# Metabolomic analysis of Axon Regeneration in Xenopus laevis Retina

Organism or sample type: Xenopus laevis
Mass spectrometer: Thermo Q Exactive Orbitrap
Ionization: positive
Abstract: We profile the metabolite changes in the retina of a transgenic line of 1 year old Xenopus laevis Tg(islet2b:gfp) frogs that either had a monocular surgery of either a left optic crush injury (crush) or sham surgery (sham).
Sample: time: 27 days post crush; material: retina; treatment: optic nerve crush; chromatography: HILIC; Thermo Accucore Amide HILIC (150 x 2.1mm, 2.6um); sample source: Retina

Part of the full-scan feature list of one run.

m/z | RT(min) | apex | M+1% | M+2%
594.2955 | 2.80 | 6.3e5 | - | -
789.3233 | 2.80 | 6.3e5 | - | -
337.2393 | 2.89 | 2.1e6 | 14 | -
316.2108 | 2.89 | 1.9e6 | 26 | -
86.0968 | 2.89 | 1.9e6 | - | -
83.0608 | 2.89 | 1.5e6 | - | -
300.3250 | 2.89 | 1.5e6 | - | -
279.0924 | 2.89 | 1.4e6 | - | -
113.1073 | 2.89 | 1.2e6 | - | -
318.2911 | 2.89 | 1.2e6 | - | -
105.0424 | 2.89 | 1.1e6 | - | -
154.0719 | 2.89 | 9.9e5 | - | -
353.1441 | 2.89 | 9.4e5 | - | -
346.3092 | 2.89 | 9.1e5 | - | -
178.0718 | 2.89 | 9.1e5 | - | -
282.1901 | 2.89 | 8.2e5 | - | -
432.2788 | 2.89 | 7.7e5 | - | -
344.2266 | 2.89 | 7.0e5 | - | -
388.2527 | 2.89 | 6.6e5 | 35 | -
102.0915 | 2.89 | 6.3e5 | - | -
300.2007 | 2.89 | 6.2e5 | - | -
476.3050 | 2.89 | 6.0e5 | - | -
167.1538 | 2.89 | 5.9e5 | - | -
388.2402 | 2.89 | 5.6e5 | - | -
282.3146 | 2.89 | 5.5e5 | - | -
228.2679 | 2.89 | 5.3e5 | - | -
159.0273 | 2.89 | 5.3e5 | - | -
88.1124 | 2.89 | 5.3e5 | - | -
620.4347 | 2.89 | 5.1e5 | - | -
576.4087 | 2.89 | 5.1e5 | - | -
318.2780 | 2.89 | 4.9e5 | - | -
324.1500 | 2.89 | 4.9e5 | - | -
314.3043 | 2.89 | 4.8e5 | - | -
532.3825 | 2.89 | 4.8e5 | - | -
272.2575 | 2.89 | 4.7e5 | - | -
348.3248 | 2.89 | 4.4e5 | - | -
326.3769 | 2.89 | 4.4e5 | - | -
125.1071 | 2.89 | 4.3e5 | - | -
175.0012 | 2.89 | 4.3e5 | - | -
708.4869 | 2.89 | 4.2e5 | - | -
368.4238 | 2.89 | 4.0e5 | - | -
313.3201 | 2.89 | 3.9e5 | - | -
139.1226 | 2.89 | 3.7e5 | - | -
488.3563 | 2.89 | 3.3e5 | - | -
271.2734 | 2.89 | 3.1e5 | - | -
654.3956 | 2.89 | 3.0e5 | - | -
285.2891 | 2.89 | 3.0e5 | - | -
270.2783 | 2.89 | 2.9e5 | - | -
312.3613 | 2.89 | 2.8e5 | - | -
87.0920 | 2.89 | 2.8e5 | - | -
100.1122 | 2.89 | 2.7e5 | - | -
305.1559 | 2.89 | 2.6e5 | - | -
374.3404 | 2.89 | 2.5e5 | 26 | -
752.5129 | 2.89 | 2.5e5 | - | -
258.2782 | 2.89 | 2.5e5 | - | -
320.2937 | 2.89 | 2.4e5 | - | -
340.3926 | 2.89 | 2.3e5 | - | -
196.2054 | 2.89 | 2.0e5 | - | -
338.2595 | 2.89 | 2.0e5 | - | -
166.0718 | 2.91 | 2.4e5 | - | -
256.2626 | 3.03 | 6.9e5 | - | -
388.3924 | 3.03 | 3.3e5 | - | -
483.2469 | 3.03 | 2.3e5 | - | -
251.1846 | 3.03 | 2.0e5 | - | -
362.3041 | 3.05 | 3.8e5 | - | -
198.0971 | 3.05 | 3.1e5 | - | -
302.2834 | 3.05 | 2.9e5 | - | -
453.2080 | 3.05 | 2.6e5 | - | -
268.1799 | 3.05 | 2.5e5 | - | -
313.1974 | 3.05 | 2.3e5 | - | -
348.3250 | 3.08 | 2.2e6 | 25 | -
324.1501 | 3.08 | 2.2e6 | 22 | -
159.0273 | 3.08 | 2.0e6 | - | -
217.1040 | 3.08 | 1.9e6 | - | -
576.4088 | 3.08 | 1.9e6 | 31 | -
337.1453 | 3.08 | 1.9e6 | 13 | -
88.1124 | 3.08 | 1.9e6 | - | -
313.3202 | 3.08 | 1.9e6 | 25 | -
314.3042 | 3.08 | 1.9e6 | - | -
476.3050 | 3.08 | 1.9e6 | 19 | -
288.2887 | 3.08 | 1.8e6 | - | -
368.4238 | 3.08 | 1.7e6 | 29 | -
532.3827 | 3.08 | 1.7e6 | 32 | -
271.2735 | 3.08 | 1.7e6 | - | -
285.2891 | 3.08 | 1.7e6 | 17 | -
305.1560 | 3.08 | 1.7e6 | - | -
272.2575 | 3.08 | 1.6e6 | 30 | -
139.1226 | 3.08 | 1.6e6 | - | -
620.4349 | 3.08 | 1.5e6 | 27 | -
299.3048 | 3.08 | 1.5e6 | 16 | -
258.2783 | 3.08 | 1.5e6 | - | -
175.0012 | 3.08 | 1.4e6 | - | -
273.1663 | 3.08 | 1.4e6 | - | -
205.0789 | 3.08 | 1.4e6 | - | -
242.2835 | 3.08 | 1.4e6 | - | -
372.2422 | 3.08 | 1.3e6 | - | -
277.1132 | 3.08 | 1.3e6 | - | -
282.1902 | 3.08 | 1.3e6 | - | -
118.0862 | 3.08 | 1.2e6 | - | -
261.1300 | 3.08 | 1.2e6 | - | -
200.0537 | 3.08 | 1.2e6 | - | -
366.2909 | 3.08 | 1.2e6 | 20 | -
270.2784 | 3.08 | 1.2e6 | - | -
312.2886 | 3.08 | 1.2e6 | 23 | -
708.4872 | 3.08 | 1.2e6 | 44 | -
196.2054 | 3.08 | 1.1e6 | - | -
296.2937 | 3.08 | 1.1e6 | - | -
358.2265 | 3.08 | 1.1e6 | - | -
312.3614 | 3.08 | 1.1e6 | - | -
488.3565 | 3.08 | 1.1e6 | - | -
520.3312 | 3.08 | 1.0e6 | 33 | -
338.2597 | 3.08 | 1.0e6 | - | -
195.1487 | 3.08 | 1.0e6 | - | -
564.3573 | 3.08 | 1.0e6 | - | -
664.4609 | 3.08 | 1.0e6 | 45 | -
349.1819 | 3.08 | 1.0e6 | - | -
393.2080 | 3.08 | 1.0e6 | - | -
285.3271 | 3.08 | 9.9e5 | - | -
270.3146 | 3.08 | 9.7e5 | - | -
195.0984 | 3.08 | 9.6e5 | - | -
91.0544 | 3.08 | 9.6e5 | - | -
111.0917 | 3.08 | 9.6e5 | - | -
374.3405 | 3.08 | 9.6e5 | - | -
124.0868 | 3.08 | 9.4e5 | - | -
87.0920 | 3.08 | 9.1e5 | - | -
236.1499 | 3.08 | 9.1e5 | - | -
212.1428 | 3.08 | 9.0e5 | - | -
286.3095 | 3.08 | 9.0e5 | - | -
155.1175 | 3.08 | 8.6e5 | - | -
208.1174 | 3.08 | 8.6e5 | - | -
371.0911 | 3.08 | 8.1e5 | - | -
210.1345 | 3.08 | 8.1e5 | - | -
330.3144 | 3.08 | 8.1e5 | - | -
230.2472 | 3.08 | 7.9e5 | - | -
331.2078 | 3.08 | 7.7e5 | - | -
330.1989 | 3.08 | 7.3e5 | 30 | -
81.0452 | 3.08 | 7.2e5 | - | -
340.3927 | 3.08 | 7.1e5 | - | -
328.2318 | 3.08 | 6.9e5 | - | -
180.0585 | 3.08 | 6.8e5 | - | -
123.0790 | 3.08 | 6.8e5 | - | -
566.3438 | 3.08 | 6.8e5 | - | -
522.3179 | 3.08 | 6.8e5 | - | -
71.0820 | 3.08 | 6.6e5 | - | -
308.2422 | 3.08 | 6.6e5 | - | -
102.1279 | 3.08 | 6.6e5 | - | -
654.3959 | 3.08 | 6.6e5 | 21 | -
69.0453 | 3.08 | 6.5e5 | - | -
127.1228 | 3.08 | 6.4e5 | - | -
153.1382 | 3.08 | 6.4e5 | - | -
608.3830 | 3.08 | 6.3e5 | - | -
95.0606 | 3.08 | 6.2e5 | - | -
212.1486 | 3.08 | 6.1e5 | - | -
321.1299 | 3.08 | 6.1e5 | - | -
227.1535 | 3.08 | 5.9e5 | - | -
240.1798 | 3.08 | 5.9e5 | - | -
444.3305 | 3.08 | 5.8e5 | - | -
374.2612 | 3.08 | 5.7e5 | - | -
272.1847 | 3.08 | 5.7e5 | - | -
610.3698 | 3.08 | 5.7e5 | 48 | 36
493.3119 | 3.08 | 5.6e5 | - | -
635.3648 | 3.08 | 5.6e5 | - | -
365.1560 | 3.08 | 5.6e5 | - | -
272.2938 | 3.08 | 5.5e5 | - | -
118.1226 | 3.08 | 5.5e5 | - | -
402.3565 | 3.08 | 5.4e5 | - | -
537.3380 | 3.08 | 5.3e5 | - | -
599.3878 | 3.08 | 5.3e5 | - | -
376.3562 | 3.08 | 5.3e5 | - | -
752.5132 | 3.08 | 5.2e5 | 49 | -
158.1535 | 3.08 | 5.2e5 | - | -
340.3564 | 3.08 | 5.1e5 | - | -
334.2860 | 3.08 | 5.1e5 | - | -
215.1247 | 3.08 | 5.1e5 | - | -
597.3378 | 3.08 | 4.9e5 | 52 | -
144.9819 | 3.08 | 4.8e5 | - | -
132.1017 | 3.08 | 4.8e5 | - | -
405.0521 | 3.08 | 4.8e5 | - | -
241.1691 | 3.08 | 4.8e5 | - | -
195.1221 | 3.08 | 4.8e5 | - | -
372.2579 | 3.08 | 4.5e5 | - | -
495.0887 | 3.08 | 4.5e5 | - | -
387.0859 | 3.08 | 4.5e5 | - | -
193.1331 | 3.08 | 4.5e5 | - | -
97.0763 | 3.08 | 4.4e5 | - | -
276.2679 | 3.08 | 4.4e5 | - | -
652.4094 | 3.08 | 4.3e5 | - | -
836.5200 | 3.08 | 4.3e5 | 44 | -
115.1230 | 3.08 | 4.2e5 | - | -
133.0758 | 3.08 | 4.0e5 | - | -
437.2344 | 3.08 | 4.0e5 | - | -
344.2109 | 3.08 | 3.9e5 | - | -
114.1277 | 3.08 | 3.8e5 | - | -
698.4218 | 3.08 | 3.7e5 | - | -
310.2213 | 3.08 | 3.7e5 | - | -
239.1482 | 3.08 | 3.7e5 | - | -
273.0835 | 3.08 | 3.7e5 | - | -
173.0781 | 3.08 | 3.6e5 | - | -
169.1695 | 3.08 | 3.5e5 | - | -
250.2005 | 3.08 | 3.4e5 | - | -
696.4347 | 3.08 | 3.4e5 | - | -
207.1850 | 3.08 | 3.4e5 | - | -
218.1898 | 3.08 | 3.4e5 | - | -
481.2603 | 3.08 | 3.4e5 | - | -
369.3827 | 3.08 | 3.1e5 | - | -
87.7012 | 3.08 | 3.1e5 | - | -
252.1433 | 3.08 | 3.1e5 | - | -
296.2423 | 3.08 | 3.1e5 | - | -
268.2109 | 3.08 | 3.1e5 | - | -
438.3775 | 3.08 | 3.1e5 | - | -
244.2628 | 3.08 | 3.1e5 | - | -
326.2525 | 3.08 | 3.0e5 | - | -
525.2864 | 3.08 | 3.0e5 | - | -
91.0536 | 3.08 | 3.0e5 | - | -
336.2360 | 3.08 | 3.0e5 | - | -
796.5385 | 3.08 | 3.0e5 | - | -
222.1693 | 3.08 | 2.9e5 | - | -
200.2367 | 3.08 | 2.9e5 | - | -
84.0641 | 3.08 | 2.8e5 | - | -
213.1380 | 3.08 | 2.7e5 | - | -
119.1178 | 3.08 | 2.7e5 | - | -
526.4294 | 3.08 | 2.7e5 | - | -
511.0837 | 3.08 | 2.7e5 | - | -
212.2003 | 3.08 | 2.7e5 | - | -
408.2438 | 3.08 | 2.6e5 | - | -
685.3899 | 3.08 | 2.5e5 | - | -
148.0964 | 3.08 | 2.5e5 | - | -
314.3406 | 3.08 | 2.5e5 | - | -
581.3640 | 3.08 | 2.4e5 | - | -
87.7034 | 3.08 | 2.3e5 | - | -
536.3634 | 3.08 | 2.3e5 | - | -
106.0652 | 3.08 | 2.2e5 | - | -
614.4818 | 3.08 | 2.2e5 | - | -
569.3123 | 3.08 | 2.1e5 | - | -
226.1583 | 3.08 | 2.0e5 | - | -
806.5668 | 3.13 | 4.0e5 | 62 | -
102.0915 | 3.15 | 1.3e6 | - | -
282.3146 | 3.15 | 9.0e5 | - | -
167.1538 | 3.15 | 7.4e5 | - | -
88.1124 | 3.15 | 7.1e5 | - | -
87.0920 | 3.15 | 7.0e5 | - | -
146.1172 | 3.15 | 6.1e5 | - | -
114.0662 | 3.15 | 5.9e5 | - | -
217.1040 | 3.15 | 3.1e5 | - | -
348.2092 | 3.17 | 1.1e6 | 18 | -
789.3306 | 3.17 | 2.4e5 | - | -
87.7042 | 3.17 | 2.2e5 | - | -
91.8626 | 3.17 | 2.2e5 | - | -
87.7006 | 3.17 | 2.1e5 | - | -
248.2213 | 3.29 | 4.6e5 | - | -
299.3128 | 3.31 | 2.1e6 | 10 | -
263.0880 | 3.31 | 2.1e6 | 17 | -
146.1172 | 3.31 | 2.0e6 | 6 | -
272.1847 | 3.31 | 2.0e6 | 14 | -
182.1032 | 3.31 | 1.9e6 | 6 | 4
346.3093 | 3.31 | 1.9e6 | 23 | -
102.0915 | 3.31 | 1.6e6 | 6 | -
114.0662 | 3.31 | 1.6e6 | - | -
878.5666 | 3.31 | 1.6e6 | 69 | -
353.1441 | 3.31 | 1.5e6 | 26 | -
834.5986 | 3.31 | 1.5e6 | 57 | 13
314.3042 | 3.31 | 1.3e6 | 13 | -
166.0719 | 3.31 | 1.3e6 | - | -
141.1382 | 3.31 | 1.3e6 | 8 | -
804.5514 | 3.31 | 1.3e6 | 57 | -
284.3238 | 3.31 | 1.3e6 | - | -
337.2394 | 3.31 | 1.2e6 | 10 | -
228.2679 | 3.31 | 1.2e6 | 20 | -
285.2891 | 3.31 | 1.0e6 | 12 | -
178.0718 | 3.31 | 9.9e5 | - | -
326.3770 | 3.31 | 9.9e5 | - | -
79.9901 | 3.31 | 9.9e5 | - | -
313.3202 | 3.31 | 9.7e5 | 14 | -
130.1588 | 3.31 | 9.7e5 | - | -
154.0719 | 3.31 | 9.6e5 | - | -
299.3048 | 3.31 | 9.6e5 | 13 | -
228.2315 | 3.31 | 9.4e5 | 14 | -
316.2108 | 3.31 | 9.0e5 | 17 | -
277.1132 | 3.31 | 8.7e5 | 14 | -
352.1812 | 3.31 | 8.5e5 | 31 | -
318.2781 | 3.31 | 8.5e5 | 31 | -
125.1072 | 3.31 | 8.4e5 | - | -
324.1501 | 3.31 | 8.3e5 | 23 | -
88.1124 | 3.31 | 8.2e5 | - | -
832.5826 | 3.31 | 8.1e5 | 72 | -
271.2735 | 3.31 | 8.1e5 | 26 | -
432.2789 | 3.31 | 7.9e5 | - | -
348.3249 | 3.31 | 7.7e5 | 34 | -
576.4088 | 3.31 | 7.5e5 | 20 | -
270.2782 | 3.31 | 7.5e5 | 13 | 28
620.4349 | 3.31 | 7.4e5 | 43 | -
344.2267 | 3.31 | 7.4e5 | - | -
780.5514 | 3.31 | 7.1e5 | 55 | -
388.2527 | 3.31 | 6.8e5 | 22 | -
312.2886 | 3.31 | 6.7e5 | 28 | -
273.1663 | 3.31 | 6.4e5 | - | -
195.1487 | 3.31 | 6.1e5 | - | -
217.1041 | 3.31 | 6.0e5 | - | -
476.3051 | 3.31 | 6.0e5 | 18 | -
81.0452 | 3.31 | 5.9e5 | - | -
305.1560 | 3.31 | 5.9e5 | - | -
368.4238 | 3.31 | 5.9e5 | 34 | -
186.1484 | 3.31 | 5.8e5 | - | -
532.3826 | 3.31 | 5.8e5 | 37 | -
139.1226 | 3.31 | 5.7e5 | - | -
87.0920 | 3.31 | 5.6e5 | - | -
205.0788 | 3.31 | 5.6e5 | - | -
261.1301 | 3.31 | 5.4e5 | - | -
155.1538 | 3.31 | 5.4e5 | - | -
296.2937 | 3.31 | 5.3e5 | - | -
284.3386 | 3.31 | 5.3e5 | - | -
242.2834 | 3.31 | 5.2e5 | - | -
337.1452 | 3.31 | 5.2e5 | - | -
664.4609 | 3.31 | 4.9e5 | 51 | -
366.2910 | 3.31 | 4.9e5 | 18 | 18
272.2575 | 3.31 | 4.8e5 | - | -
258.2783 | 3.31 | 4.8e5 | 21 | -
708.4870 | 3.31 | 4.6e5 | 30 | -
188.1639 | 3.31 | 4.5e5 | - | -
123.0790 | 3.31 | 4.5e5 | - | -
312.3614 | 3.31 | 4.4e5 | - | -
372.2422 | 3.31 | 4.4e5 | - | -
374.3405 | 3.31 | 4.4e5 | 16 | -
330.3143 | 3.31 | 4.2e5 | - | -
371.0911 | 3.31 | 4.2e5 | 27 | -
349.1820 | 3.31 | 4.1e5 | - | -
95.0606 | 3.31 | 4.1e5 | - | -
75.1003 | 3.31 | 4.0e5 | - | -
520.3312 | 3.31 | 3.9e5 | 18 | -
599.3883 | 3.31 | 3.9e5 | 31 | -
209.1642 | 3.31 | 3.9e5 | - | -
182.1899 | 3.31 | 3.8e5 | - | -
153.1382 | 3.31 | 3.8e5 | - | -
124.0868 | 3.31 | 3.8e5 | - | -
270.3146 | 3.31 | 3.7e5 | - | -
230.2471 | 3.31 | 3.7e5 | - | -
302.2832 | 3.31 | 3.6e5 | - | -
852.5508 | 3.31 | 3.6e5 | 48 | -
635.3648 | 3.31 | 3.6e5 | 30 | 44
854.5668 | 3.31 | 3.5e5 | 50 | -
488.3565 | 3.31 | 3.5e5 | - | -
118.0862 | 3.31 | 3.4e5 | - | -
127.1228 | 3.31 | 3.4e5 | - | -
338.2597 | 3.31 | 3.4e5 | - | -
298.3457 | 3.31 | 3.3e5 | - | -
346.2211 | 3.31 | 3.3e5 | - | -
111.0917 | 3.31 | 3.3e5 | - | -
342.3355 | 3.31 | 3.2e5 | - | -
196.2054 | 3.31 | 3.2e5 | - | -
316.3200 | 3.31 | 3.2e5 | 22 | -
284.3408 | 3.31 | 3.1e5 | - | -
91.0544 | 3.31 | 3.1e5 | - | -
155.1174 | 3.31 | 3.0e5 | - | -
610.3697 | 3.31 | 3.0e5 | - | -
566.3438 | 3.31 | 3.0e5 | 45 | -
308.2422 | 3.31 | 2.9e5 | - | -
387.0858 | 3.31 | 2.9e5 | - | -
212.1486 | 3.31 | 2.9e5 | - | -
453.2081 | 3.31 | 2.9e5 | - | -
362.3040 | 3.31 | 2.8e5 | - | -
369.3827 | 3.31 | 2.8e5 | - | -
159.0273 | 3.31 | 2.8e5 | - | -
358.2265 | 3.31 | 2.8e5 | - | -
495.0890 | 3.31 | 2.8e5 | 47 | -
208.1174 | 3.31 | 2.7e5 | - | -
522.3175 | 3.31 | 2.7e5 | - | -
393.2081 | 3.31 | 2.7e5 | - | -
71.0820 | 3.31 | 2.7e5 | - | -
828.5508 | 3.31 | 2.7e5 | 44 | -
654.3957 | 3.31 | 2.6e5 | 34 | -
118.1226 | 3.31 | 2.6e5 | - | -
102.1279 | 3.31 | 2.6e5 | - | -
194.1535 | 3.31 | 2.6e5 | - | -
493.3120 | 3.31 | 2.6e5 | - | -
378.1969 | 3.31 | 2.5e5 | 38 | -
608.3830 | 3.31 | 2.5e5 | - | -
180.0585 | 3.31 | 2.5e5 | - | -
115.1229 | 3.31 | 2.5e5 | - | -
243.1485 | 3.31 | 2.5e5 | - | -
236.1499 | 3.31 | 2.5e5 | - | -
132.1016 | 3.31 | 2.5e5 | - | -
597.3383 | 3.31 | 2.4e5 | - | -
564.3574 | 3.31 | 2.4e5 | 42 | -
193.1330 | 3.31 | 2.3e5 | - | -
388.3924 | 3.31 | 2.3e5 | - | -
212.1428 | 3.31 | 2.3e5 | - | -
778.5362 | 3.31 | 2.2e5 | 55 | -
144.9818 | 3.31 | 2.2e5 | - | -
69.0453 | 3.31 | 2.2e5 | - | -
198.1272 | 3.31 | 2.2e5 | - | -
190.1585 | 3.31 | 2.2e5 | - | -
641.3639 | 3.31 | 2.2e5 | - | -
133.0757 | 3.31 | 2.1e5 | - | -
195.1221 | 3.31 | 2.1e5 | - | -
132.0030 | 3.31 | 2.1e5 | - | -
321.1298 | 3.31 | 2.1e5 | - | -
97.0762 | 3.31 | 2.1e5 | - | -
251.1845 | 3.31 | 2.1e5 | - | -
553.3118 | 3.31 | 2.1e5 | - | -
444.3307 | 3.31 | 2.0e5 | - | -
